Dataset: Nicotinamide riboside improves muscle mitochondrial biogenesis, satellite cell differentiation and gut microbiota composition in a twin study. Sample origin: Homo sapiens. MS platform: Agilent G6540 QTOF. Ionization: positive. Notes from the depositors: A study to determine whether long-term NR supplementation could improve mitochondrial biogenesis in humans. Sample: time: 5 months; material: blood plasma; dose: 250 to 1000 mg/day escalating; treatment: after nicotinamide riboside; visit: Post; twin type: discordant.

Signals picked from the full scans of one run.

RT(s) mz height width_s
140 131.161 4.6e2 11
140 337.315 4.0e2 4
140 391.341 7.3e2 28
140 425.364 7.2e2 20
140 760.581 4.9e2 16
141 566.568 4.0e2 18
142 250.144 1.0e3 5
142 309.297 6.0e2 13
142 396.354 5.2e2 4
142 675.677 4.2e2 5
142 322.285 1.0e3 13
142 262.253 7.0e2 13
142 289.293 5.4e2 9
142 224.130 4.1e2 5
143 244.191 1.1e3 31
143 226.180 7.2e2 7
143 484.302 7.1e2 5
143 251.153 5.2e2 10
143 266.221 4.1e2 6
143 398.373 4.0e2 21
143 168.123 7.9e2 4
143 628.498 6.6e2 10
143 266.105 4.3e2 4
144 157.170 5.2e2 13
145 155.080 7.1e2 7
145 119.090 4.5e2 4
145 242.223 7.3e2 34
145 139.050 4.4e2 10
145 229.196 4.2e2 6
146 194.118 2.1e3 100
146 565.566 7.6e2 16
146 300.202 6.7e2 15
146 210.161 5.5e2 8
146 538.536 4.5e2 7
147 923.013 1.1e3 15
147 325.200 5.4e2 6
147 185.164 4.9e2 7
147 364.141 4.5e2 7
147 605.387 7.1e2 13
147 146.118 6.5e2 6
147 257.224 5.1e2 9
147 708.497 5.1e2 21
147 585.478 4.6e2 4
147 523.287 4.3e2 3
147 105.041 4.1e2 5
148 665.460 5.1e2 19
148 128.082 4.4e2 5
148 366.319 4.1e2 10
148 218.078 5.5e2 4
148 243.207 4.8e2 13
149 276.196 1.3e3 10
149 326.147 7.3e2 4
149 265.117 5.7e2 10
149 410.350 4.5e2 8
149 195.149 4.3e2 4
150 158.117 6.8e2 7
150 448.304 7.1e2 4
150 114.054 6.9e2 6
150 236.938 5.8e2 26
150 312.158 5.6e2 17
151 199.128 7.3e2 15
151 251.183 6.4e2 4
151 309.294 5.5e2 4
151 227.211 4.6e2 6
151 408.333 4.6e2 11
151 122.081 1.2e3 18
151 282.279 9.1e2 7
151 615.487 7.3e2 4
151 79.990 5.9e2 10
151 142.097 5.4e2 24
151 488.298 5.4e2 5
151 193.141 5.1e2 8
151 114.090 4.8e2 7
151 392.245 4.4e2 23
151 155.117 4.1e2 15
151 528.432 4.1e2 7
152 251.185 8.1e2 5
152 422.346 5.6e2 29
153 365.346 5.1e2 19
153 256.264 4.7e2 10
153 209.163 4.4e2 7
153 152.100 4.0e2 4
153 260.150 1.3e3 4
153 312.326 1.1e3 47
153 425.368 1.0e3 27
153 452.357 4.5e2 9
153 364.309 4.3e2 4
154 363.310 7.1e2 10
154 760.582 6.8e2 8
154 114.128 5.5e2 4
154 565.563 5.1e2 5
154 679.511 5.0e2 26
154 259.014 1.3e3 4
154 494.811 7.9e2 8
154 211.145 5.5e2 12
154 185.164 4.6e2 10
154 344.229 4.5e2 31
155 64.016 2.1e3 33
155 302.196 9.4e2 6
155 172.097 6.0e2 6
